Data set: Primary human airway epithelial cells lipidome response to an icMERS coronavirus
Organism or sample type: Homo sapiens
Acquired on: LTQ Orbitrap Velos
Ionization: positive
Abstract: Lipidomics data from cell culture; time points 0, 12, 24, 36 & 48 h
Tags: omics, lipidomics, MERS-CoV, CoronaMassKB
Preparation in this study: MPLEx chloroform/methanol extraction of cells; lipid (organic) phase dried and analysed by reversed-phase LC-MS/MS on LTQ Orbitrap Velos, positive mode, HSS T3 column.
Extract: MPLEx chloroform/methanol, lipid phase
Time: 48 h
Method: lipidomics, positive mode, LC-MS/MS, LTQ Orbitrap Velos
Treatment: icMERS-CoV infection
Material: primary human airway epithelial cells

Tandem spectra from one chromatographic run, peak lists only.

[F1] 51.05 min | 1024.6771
1006.771 100
520.631 46
538.626 19
862.762 10
861.996 8
700.754 7
671.401 5
682.847 4
844.772 4
1007.628 4
518.663 4
536.717 3
967.044 3
537.705 3

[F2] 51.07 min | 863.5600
732.729 100
845.658 42
731.611 34
525.366 19
603.703 14
539.720 13
521.648 9
581.387 8
804.958 8
340.355 7
846.682 6
805.715 6
701.733 6
538.652 5

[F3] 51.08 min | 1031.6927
1013.852 100
545.565 39
869.793 33
883.503 29
995.760 28
497.203 28
955.977 28
682.860 25
611.445 25
710.629 22
527.739 21
680.434 21
940.593 19
499.346 18

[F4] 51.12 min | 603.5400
265.234 100
321.254 40
529.561 24
342.377 22
314.302 21
247.208 19
313.281 16
315.244 12
343.289 10
151.114 6
149.101 6
585.624 5
163.099 5
165.125 5

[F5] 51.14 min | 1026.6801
1008.855 100
521.647 30
522.566 22
1008.223 15
846.810 13
864.801 12
863.937 12
684.600 10
520.664 10
950.920 8
729.105 6
862.959 5
405.729 5
505.274 5

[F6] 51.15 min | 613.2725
596.171 100
239.201 31
339.946 20
357.102 13
358.167 10
356.083 7
594.857 7
355.118 5

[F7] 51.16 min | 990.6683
471.202 100
583.327 61
527.264 49
219.175 39
563.227 25
639.389 18
695.451 15
675.356 10
731.419 9
323.151 8
619.302 7
637.268 7
205.123 5
149.060 4

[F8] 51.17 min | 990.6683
637.312 100
693.373 82
749.251 55
692.639 30
583.365 28
471.233 25
527.309 18
636.512 18
805.326 12
731.440 7
563.254 7
695.539 6
675.519 6
747.958 5

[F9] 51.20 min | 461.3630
289.150 100
303.120 65
141.069 59
155.139 43
307.180 33
321.219 24
99.018 23
85.120 23
443.402 12
288.092 8
113.120 5
149.070 4
301.828 3
303.821 3

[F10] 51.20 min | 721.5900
184.044 100
184.961 13
703.655 10
702.717 5
186.030 3

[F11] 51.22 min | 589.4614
571.509 100
531.431 89
327.283 39
339.355 25
265.323 20
515.508 17
572.489 17
570.610 16
321.378 13
553.530 11
279.336 8
251.260 8
513.408 7
530.428 6

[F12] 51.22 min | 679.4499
184.074 100
511.262 32
567.324 26
185.077 16
495.266 9
439.204 7
623.387 7
551.329 4
493.250 3
455.198 3
549.314 2
605.377 2

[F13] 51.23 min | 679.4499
623.420 100
567.350 16
184.032 11
607.454 5
184.992 2
624.403 2
551.335 2

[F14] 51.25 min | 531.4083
345.267 100
513.438 61
273.195 42
291.219 31
111.101 7
167.175 3

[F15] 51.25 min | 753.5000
184.074 100
146.982 74
570.459 69
694.450 48
548.475 18
569.454 18
185.077 14
693.447 7
547.478 5
634.889 3
748.816 3
518.501 3
639.614 3
529.947 3

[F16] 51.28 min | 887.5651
283.019 100
627.537 64
284.023 34
285.025 20
605.539 19
184.074 17
410.342 7
118.997 7
127.907 7
310.177 6
577.396 6
786.203 6
341.417 6
373.080 6

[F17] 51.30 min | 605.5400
266.256 100
265.268 85
322.343 53
531.583 33
321.327 30
530.617 24
587.590 20
549.503 19
323.310 18
247.306 17
249.311 7
136.176 5
163.213 5
324.310 5

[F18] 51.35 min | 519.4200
501.588 100
502.520 29
264.244 14
473.408 14
461.322 11
419.448 9
492.570 8
297.086 6
311.244 6
273.188 6
487.481 5
459.419 5
503.353 5
477.672 5

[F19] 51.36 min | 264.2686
132.082 100
133.145 70
246.123 22
247.201 20
204.124 10
221.112 8
236.122 6
100.122 5
135.164 5
241.808 5
190.139 4
109.030 3
191.076 3
255.068 3

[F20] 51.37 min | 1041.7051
1023.733 100
728.669 43
1024.819 38
982.846 21
554.556 17
927.654 14
903.570 12
1013.828 10
879.772 10
984.063 9
717.733 9
667.586 9
981.661 9
730.964 8

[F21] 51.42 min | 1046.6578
884.729 100
885.733 51

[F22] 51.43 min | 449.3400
431.419 100
290.247 68
291.198 57
141.156 46
142.164 42
309.292 18
389.437 18
433.195 16
413.477 14
100.130 14
149.065 14
349.425 11
391.432 10
143.110 9

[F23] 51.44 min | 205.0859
149.013 100
187.007 59
188.152 30
200.119 18
169.215 13
170.087 13
130.070 12
146.190 10
135.137 7
121.089 6
167.160 4
179.020 2
56.026 2

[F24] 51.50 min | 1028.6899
1010.768 100
847.862 18
521.754 18
1011.535 17
866.860 14
522.727 14
523.708 10
424.432 9
704.716 9
520.674 7
488.388 7
998.855 7
971.094 7
539.520 6

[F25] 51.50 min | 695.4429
184.074 100
185.077 32
186.078 32
535.299 27
591.362 22
527.256 21
583.319 15
363.171 11
647.423 8
221.153 6
479.236 6
639.381 6
509.245 6
453.178 5

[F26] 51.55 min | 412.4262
394.403 100
395.340 36
301.138 16
338.365 10
352.318 8
377.415 7
384.463 7
380.442 6
356.338 5
367.430 4
370.400 4
393.466 3
366.398 3
396.219 3

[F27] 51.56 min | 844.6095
264.269 100
252.269 13
282.280 13
520.510 9
504.515 6
502.499 5
184.074 4
490.499 3
256.264 3

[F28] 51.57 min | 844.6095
520.582 100
502.546 99
264.278 69
504.603 18
682.650 15
490.577 7
659.675 6
265.126 3
282.326 2
826.694 2
503.494 2
256.296 2

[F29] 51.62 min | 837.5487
706.646 100
819.772 56
705.707 39
778.715 36
652.616 26
577.616 24
707.614 23
820.658 22
578.801 16
184.060 15
802.671 14
743.646 11
704.591 9
779.818 9

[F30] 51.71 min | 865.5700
847.779 100
734.674 55
605.645 27
848.836 26
806.814 21
604.653 19
552.725 18
805.624 16
833.496 13
819.709 10
608.567 10
527.494 9
771.818 9
501.380 9

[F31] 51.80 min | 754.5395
184.022 100
696.545 21
184.966 17
695.543 14
572.559 3
737.590 3
571.551 2
694.484 2

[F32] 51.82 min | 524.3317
429.275 100
506.485 58
507.440 22
221.146 13
311.260 10
505.600 10
233.151 7
402.337 6
351.203 6
325.266 5
166.979 5
207.135 4
489.508 4
464.669 4

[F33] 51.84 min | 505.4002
488.427 100
447.542 47
459.311 42
461.487 41
489.436 27
337.418 24
431.427 23
165.124 22
469.429 21
444.960 19
496.838 18
326.991 18
486.935 17
175.152 15

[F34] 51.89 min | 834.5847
704.556 100
675.576 69
703.572 51
720.552 20
702.574 14
184.047 11
788.723 10
660.526 9
676.526 6
674.508 6
816.650 4
563.425 3
576.419 3
775.648 2

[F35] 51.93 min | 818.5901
633.675 100
800.683 87
759.588 33
801.563 23
184.052 23
760.707 18
632.689 12
733.692 11
631.562 9
635.517 9
605.480 6
185.014 6
670.543 6
558.826 6

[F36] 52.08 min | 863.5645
732.682 100
603.674 81
845.706 52
731.767 36
701.156 18
581.390 15
607.542 12
803.434 9
678.875 9
776.751 8
730.796 8
629.491 7
497.347 7
733.671 6

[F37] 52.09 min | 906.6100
582.720 100
287.010 82
888.761 45
889.800 41
429.223 31
846.882 29
848.799 29
355.135 18
697.624 14
744.856 13
666.723 12
603.652 12
646.729 10
730.800 9

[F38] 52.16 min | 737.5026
184.073 100
554.493 29
185.077 12
639.440 11
661.433 10
186.078 8
678.486 6
106.900 5
562.953 5
146.982 5
292.247 5
633.134 4
718.872 4
197.862 4

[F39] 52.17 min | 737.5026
679.631 100
678.651 93
552.678 56
639.570 40
184.038 35
596.620 29
719.732 27
702.835 12
718.946 12
661.699 8
185.033 7
677.979 7
595.911 7
551.659 6

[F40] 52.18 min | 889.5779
758.655 100
629.642 86
871.683 65
757.706 36
831.705 23
647.698 15
628.654 15
627.703 14
829.706 13
870.967 10
811.755 10
872.615 9
788.841 9
813.117 7

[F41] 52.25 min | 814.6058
629.570 100
184.014 76
796.715 22
185.091 6
755.577 5
756.713 5
627.673 5
797.743 4
630.433 4
754.495 3
796.052 3
529.477 3
673.656 3
716.598 3

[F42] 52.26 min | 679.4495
550.317 100
494.254 62
606.379 37
549.314 24
493.251 24
496.270 14
438.192 12
184.074 11
437.188 7
495.267 6
662.443 5
440.207 5
605.376 4
552.333 3

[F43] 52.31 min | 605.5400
549.357 100
265.255 14
266.238 14
587.503 11
550.347 9
531.567 9
267.270 9
321.350 7
320.352 5
348.418 5
349.428 5
247.302 4
319.301 4
322.319 4

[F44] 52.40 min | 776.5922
718.634 100
184.065 53
717.556 36
556.593 30
591.558 23
758.671 19
577.652 11
759.702 10
593.578 6
522.434 3
757.885 3
732.975 3
590.676 3

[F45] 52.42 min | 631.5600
613.585 100
348.328 84
266.241 75
349.347 62
557.653 57
265.217 48
347.428 48
575.649 47
291.363 47
573.519 39
293.297 36
267.315 27
530.660 25
614.530 23

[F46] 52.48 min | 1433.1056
913.656 100
730.589 80
703.621 57
744.625 8
717.608 3
914.298 3

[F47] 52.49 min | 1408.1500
704.699 100
887.778 68
703.691 64
888.768 45
705.661 40
886.755 33
718.756 4
686.704 3
719.698 2
717.720 2

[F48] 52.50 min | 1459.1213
939.725 100
756.625 79
703.648 53
770.681 8
940.491 3
938.449 3
717.623 3
757.545 2

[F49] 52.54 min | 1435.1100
914.689 100
731.619 79
915.671 65
704.645 55
913.682 55
730.578 52
732.612 46
703.648 41
705.620 28
745.643 11
744.663 5
746.634 4
717.741 3
1375.995 3

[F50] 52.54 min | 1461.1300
940.711 100
757.647 77
941.705 60
704.640 52
756.653 50
939.701 48
758.642 40
703.643 38
705.668 22
730.590 20
731.599 18
771.755 9
718.714 4
772.759 4

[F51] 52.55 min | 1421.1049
901.678 100
718.647 68
703.675 53
732.628 9
717.815 6
685.675 2
886.791 2

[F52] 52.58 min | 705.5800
184.074 100
185.077 27
186.078 10
125.000 2

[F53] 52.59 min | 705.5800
184.054 100
185.094 28
687.665 15
186.074 11
686.611 4

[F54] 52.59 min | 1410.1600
184.074 100
185.077 23
186.078 12
125.000 7
98.984 2

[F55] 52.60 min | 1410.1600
705.710 100
704.712 74
888.773 74
889.753 67
706.688 64
887.777 36
703.666 31
890.745 31
707.750 20
886.747 8
719.710 6
720.786 3
718.767 3
687.758 3

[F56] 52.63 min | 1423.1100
902.744 100
719.643 77
903.727 59
704.664 59
718.616 54
901.739 47
720.622 40
703.676 40
705.676 26
733.613 8
734.689 6
732.741 6
1364.254 3
887.796 3

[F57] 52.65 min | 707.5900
184.074 100
186.078 41
185.077 38
187.081 11
125.000 2

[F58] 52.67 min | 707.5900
183.993 100
185.980 61
184.998 45
689.661 29
186.995 15
688.772 4
340.343 3
687.739 2
188.064 2

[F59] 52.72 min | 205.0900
149.145 100
187.239 86
188.163 26
163.129 18
126.998 9
183.134 7
177.184 7
135.040 7
163.961 5
133.178 4
171.213 4
146.971 4
109.082 4
120.908 3

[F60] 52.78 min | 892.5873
761.755 100
874.726 59
834.815 29
632.664 23
875.763 20
883.636 14
857.778 14
760.921 13
726.963 10
833.892 10
850.432 9
604.802 9
609.273 8
764.534 7

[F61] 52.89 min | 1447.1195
927.709 100
744.679 78
703.655 58
758.637 9
743.870 4
717.755 3

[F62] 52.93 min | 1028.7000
542.655 100
541.639 89
540.575 69
866.800 68
704.689 40
1010.977 39
523.657 26
865.949 22
703.887 17
702.672 17
522.696 8
865.043 8
1006.515 8
887.878 6

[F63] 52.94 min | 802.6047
743.551 100
183.962 72
603.607 65
784.646 28
617.714 24
619.522 19
683.674 11
742.799 8
504.387 6
503.570 6
785.672 5
522.490 5
184.848 4
661.710 3

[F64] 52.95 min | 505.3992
487.432 100
283.089 20
496.987 12
488.513 11
281.051 10
447.453 10
459.512 9
449.328 8
267.288 6
445.397 6
417.129 6
184.067 6
266.169 5
463.509 5

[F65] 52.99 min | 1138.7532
842.495 100
730.358 96
786.390 95
841.545 76
732.507 73
785.455 55
729.232 51
731.485 50
676.461 50
898.475 41
620.421 30
619.487 28
675.390 27
788.503 26

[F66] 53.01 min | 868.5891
850.657 100
851.678 63
683.759 53
677.596 43
753.820 35
809.772 26
755.552 25
832.805 23
608.723 19
457.424 16
781.767 15
810.750 14
469.417 13
599.689 13

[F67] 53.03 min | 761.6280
184.073 100
185.077 16
577.520 13
186.078 6
117.070 4

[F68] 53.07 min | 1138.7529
785.261 100
729.272 78
841.487 60
731.497 58
675.443 44
619.348 30
897.528 29
840.841 24
563.363 22
787.510 14
843.692 12
896.893 11
953.645 10
783.615 6

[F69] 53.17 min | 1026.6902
540.604 100
864.781 60
702.619 31
522.654 22
1008.790 10
863.433 3
541.449 2

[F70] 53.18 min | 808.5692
650.531 100
621.519 71
184.002 56
537.327 48
649.543 47
666.517 46
762.633 41
678.556 20
606.457 17
620.713 15
648.585 13
222.023 12
749.634 10
622.607 8

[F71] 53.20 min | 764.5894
579.591 100
706.711 65
623.653 48
578.683 18
577.655 16
184.096 15
746.641 7
721.612 6
603.674 6
705.631 6
666.472 4
185.041 4
747.664 3
581.483 2

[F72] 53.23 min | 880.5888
862.746 100
765.746 40
863.713 15
822.759 14
844.848 11
793.718 11
822.045 11
862.052 10
556.413 10
738.662 9
341.408 9
845.862 8
620.555 8
820.731 7

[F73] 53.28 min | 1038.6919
1020.772 100
534.603 30
858.848 22
876.847 12
1021.871 9
552.612 6
696.728 5
825.011 4
978.811 4
899.901 3
753.483 3
1019.722 3
875.976 3
980.517 3

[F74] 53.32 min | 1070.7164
584.601 100
908.743 29
746.768 26
566.620 17
908.136 10
1052.854 9
746.007 7
498.479 5
757.736 3

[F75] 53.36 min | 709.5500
184.074 100
185.077 36
186.078 29
187.081 4
125.000 2

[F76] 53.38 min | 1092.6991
930.795 100
931.794 67

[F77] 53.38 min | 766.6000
184.074 100
583.470 32
146.982 23
707.463 21
561.488 10
185.077 8
625.518 5
206.021 2

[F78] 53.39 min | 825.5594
120.966 100
368.325 72
339.290 69
367.321 64
340.293 61
184.074 60
459.248 56
460.252 53
488.283 53
487.280 48
222.014 31
195.003 14
389.304 8
361.272 8

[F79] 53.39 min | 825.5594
488.329 100
487.317 92
459.284 91
460.271 80
808.609 27
641.606 22
339.272 7
340.286 6
368.420 5
367.430 5
221.978 4
361.314 3
362.393 3
390.367 3

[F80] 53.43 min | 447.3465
289.177 100
141.106 72
307.224 35
99.114 19
288.315 15
429.521 6
149.038 5
430.500 4

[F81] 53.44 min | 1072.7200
586.713 100
910.731 95
585.716 84
584.626 59
748.791 33
909.825 22
1054.839 22
567.728 20
908.896 18
747.751 17
566.624 10
746.724 7
568.774 6
499.346 6

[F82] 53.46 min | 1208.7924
894.547 100
893.383 63
784.567 53
950.390 42
838.488 42
949.515 41
728.601 28
727.391 26
1191.866 25
837.610 24
675.571 19
1005.999 17
676.611 17
783.561 16

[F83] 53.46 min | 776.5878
591.622 100
184.062 29
758.643 17
718.649 4
592.517 2

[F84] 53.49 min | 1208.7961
783.630 100
893.598 92
949.499 84
837.550 67
1005.635 47
1191.093 40
727.537 37
892.728 31
731.568 30
675.601 21
839.771 20
989.665 11
1173.081 11
693.366 11

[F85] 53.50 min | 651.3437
634.383 100
295.239 78
322.002 43
633.774 29
632.885 10
277.283 9
371.135 4
595.473 4
295.919 3
631.965 2

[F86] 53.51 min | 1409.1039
889.663 100
706.594 68
703.678 56
720.624 7
717.744 3
702.830 3
704.524 2

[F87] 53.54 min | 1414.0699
707.662 100
706.683 60
708.633 42
721.676 14
720.651 10
722.664 7
890.798 6
891.822 4
1355.261 3
889.723 3

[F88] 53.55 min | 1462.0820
756.605 100
706.628 89
770.645 12
720.567 11
731.622 7
939.716 7
1403.124 6
889.722 5
705.997 4
730.610 4
744.648 3
732.676 3
757.645 3
758.713 2

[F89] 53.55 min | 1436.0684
730.563 100
706.608 91
720.617 15
744.615 14
889.713 7
1377.121 6
913.756 6
705.795 4
731.557 4
707.637 3
732.524 3
915.794 2
914.775 2

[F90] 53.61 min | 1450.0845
744.622 100
706.602 81
758.663 14
720.630 14
927.693 8
889.646 5
745.546 4
1391.193 4
719.964 2

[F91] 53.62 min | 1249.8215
958.938 100
1232.036 83
1035.438 38
1173.647 35
695.546 29
1246.905 29
1179.217 27
837.618 26
1193.730 26
1049.895 24
1051.894 21
369.120 20
1205.590 20
751.699 20
